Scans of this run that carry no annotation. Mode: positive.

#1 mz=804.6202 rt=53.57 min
146.9817 112
184.0732 999
599.5034 43
605.5497 172
621.4848 286
745.4797 36

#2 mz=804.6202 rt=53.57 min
184.0203 64
605.7098 522
621.6273 73
744.7488 67
745.6860 382
746.7245 999

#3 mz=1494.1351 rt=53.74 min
746.6539 647
747.6554 999
748.6301 516
760.6431 86
761.6376 152
762.6532 78
930.7113 60
931.7054 38
1435.1556 62

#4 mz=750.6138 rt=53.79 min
184.0732 999
185.0768 426
186.0776 484
187.0810 116

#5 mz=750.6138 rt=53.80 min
183.9942 600
184.9998 303
186.0230 307
187.0674 67
359.2865 158
360.2945 282
361.2908 180
362.3269 40
364.2946 68
388.3084 88
389.3035 128
390.3345 770
391.3163 999
392.3217 630
393.4191 37
609.5988 507
691.6541 41
732.6895 361

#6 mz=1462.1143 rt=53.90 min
716.6290 950
717.6069 889
730.6307 117
731.5968 121
746.6355 999
747.6246 973
760.6667 144
761.7313 116
899.7600 44
900.7725 59
929.7675 81
930.7910 74
1404.1375 99

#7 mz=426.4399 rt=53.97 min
170.1300 256
198.2384 50
254.2952 40
268.3134 119
296.3481 518
297.3695 53
366.4187 36
408.4998 999

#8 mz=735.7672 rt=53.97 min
184.0732 999
185.0769 169
186.0774 34
368.3886 477

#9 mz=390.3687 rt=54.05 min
114.9011 15
155.1840 18
292.2995 467
298.7424 14
309.2670 15
390.3707 999

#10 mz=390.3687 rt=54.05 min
121.0516 95
128.1608 68
136.9922 77
166.0544 103
193.1848 132
196.1517 61
261.2043 69
264.3288 79
271.3347 111
289.2301 112
293.2389 128
306.3656 83
330.3463 136
334.3002 128
345.3005 78
359.3269 80
372.3801 999
373.4600 250

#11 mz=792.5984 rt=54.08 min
184.0164 368
605.6726 37
606.7227 70
607.6532 252
651.6203 999

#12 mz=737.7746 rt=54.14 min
350.2556 200
351.2774 120
360.3185 42
361.3116 179
362.3185 208
364.3789 45
369.4312 999
370.4458 483
376.3026 799
377.2947 594
378.3134 126
379.3041 94
387.3568 57
388.3287 112
596.6254 62
639.5204 106
679.5435 185
719.6378 254

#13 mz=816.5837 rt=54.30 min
183.9840 999
506.4232 45
550.3801 168
605.6470 129
630.8304 33
631.6473 788
674.6341 53
675.5927 155
718.6915 40
755.6240 84
756.6121 831
757.5671 849
772.5361 73
773.5609 83

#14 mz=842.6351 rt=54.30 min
104.1067 40
146.9819 55
184.0731 999
207.0522 71
207.9975 32
306.0065 46
307.0074 45
308.0041 252
310.0031 74
464.3511 98
657.5734 330
659.4972 98
772.4866 32
783.4958 31

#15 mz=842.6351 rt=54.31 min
464.4777 103
631.7889 36
655.6850 113
656.7952 196
657.7247 999
701.7660 101
782.7765 42
783.6789 188
784.7225 139

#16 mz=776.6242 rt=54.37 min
124.9998 59
184.0732 999
185.0770 265
186.0778 263
187.0811 70

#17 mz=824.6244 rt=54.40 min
184.0710 170
184.9785 42
221.9077 38
611.6744 76
625.5767 372
638.7912 32
639.6439 999
640.3422 31
683.6981 39
723.5316 56
726.5663 73
737.6489 49
742.7174 166
765.5153 204
766.6488 272
806.4389 52

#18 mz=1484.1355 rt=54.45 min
717.8256 59
718.6853 999
732.7056 115
766.6533 748
767.6283 55
780.6763 139
901.6876 45
949.6997 88
1425.1489 51

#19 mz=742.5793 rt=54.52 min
184.0460 373
601.6177 999
682.5984 247
683.5746 93

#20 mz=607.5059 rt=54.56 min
135.0849 36
171.0329 35
211.1196 32
225.1540 34
261.2204 44
265.2855 132
266.2686 105
267.1808 63
279.2415 999
309.1569 37
551.4155 222
589.4637 119

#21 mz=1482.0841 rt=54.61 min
705.6260 73
715.9504 69
716.7380 999
720.6742 96
722.9479 76
730.8936 115
734.7372 519
735.7886 457
736.7632 301
745.8162 80
746.8026 422
747.6958 617
748.6327 371
749.7588 94
760.4738 66
766.6404 985
918.7260 92
919.7682 70

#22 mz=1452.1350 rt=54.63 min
716.7543 37
717.9245 69
718.7316 999
732.7488 116
734.6910 674
735.6848 60
748.7089 154
901.8218 32
917.7286 89
1393.2289 50

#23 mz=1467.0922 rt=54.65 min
720.7654 58
721.8283 57
731.8408 228
732.7401 810
733.7902 606
734.7584 721
735.7336 999
736.7684 272
746.7520 143
747.7573 115
748.7709 130
749.8299 128
915.9490 96
916.8929 64
917.8014 336
918.8169 558
919.8135 501
1408.3174 93

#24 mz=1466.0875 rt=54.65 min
718.6432 65
719.7244 107
720.6566 71
731.7361 331
732.6786 875
733.7369 34
734.6674 999
735.6382 448
746.6897 152
747.7166 59
748.6910 91
749.7335 54
917.7490 554
918.7744 641
1407.3195 41

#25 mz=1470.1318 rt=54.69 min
734.7263 654
735.7307 999
736.7035 524
748.7142 83
749.7278 146
750.6781 70
918.8367 57
919.8129 36
1411.1942 49

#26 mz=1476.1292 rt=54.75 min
734.6702 922
742.6755 999
748.7153 141
756.7690 143
917.7299 76
925.7195 53
1417.2195 61

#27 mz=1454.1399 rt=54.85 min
718.7527 823
719.7346 999
720.7397 197
732.7333 89
733.7739 130
734.7319 541
735.6967 592
736.6962 118
748.7039 119
749.7377 124
902.8472 32
917.8076 62
918.7604 90
1394.2125 67
1395.2391 33

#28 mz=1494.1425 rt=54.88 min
734.7054 921
748.7212 129
760.7131 999
774.7067 133
917.7383 51
943.7744 58
1435.2327 59

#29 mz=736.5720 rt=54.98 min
184.0525 999
185.0125 277
186.1069 123

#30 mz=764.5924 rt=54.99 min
124.9998 79
127.0040 30
184.0733 999
185.0770 413
186.0777 429
187.0813 87

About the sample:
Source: Homo sapiens
Acquired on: LTQ Orbitrap Velos
Preparation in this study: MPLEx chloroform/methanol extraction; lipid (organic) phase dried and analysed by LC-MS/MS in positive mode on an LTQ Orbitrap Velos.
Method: lipidomics, positive mode
Treatment: MERS-CoV delta4b mutant infection
Time: 0 hours
Material: Calu-3 2B4 cells
Dataset: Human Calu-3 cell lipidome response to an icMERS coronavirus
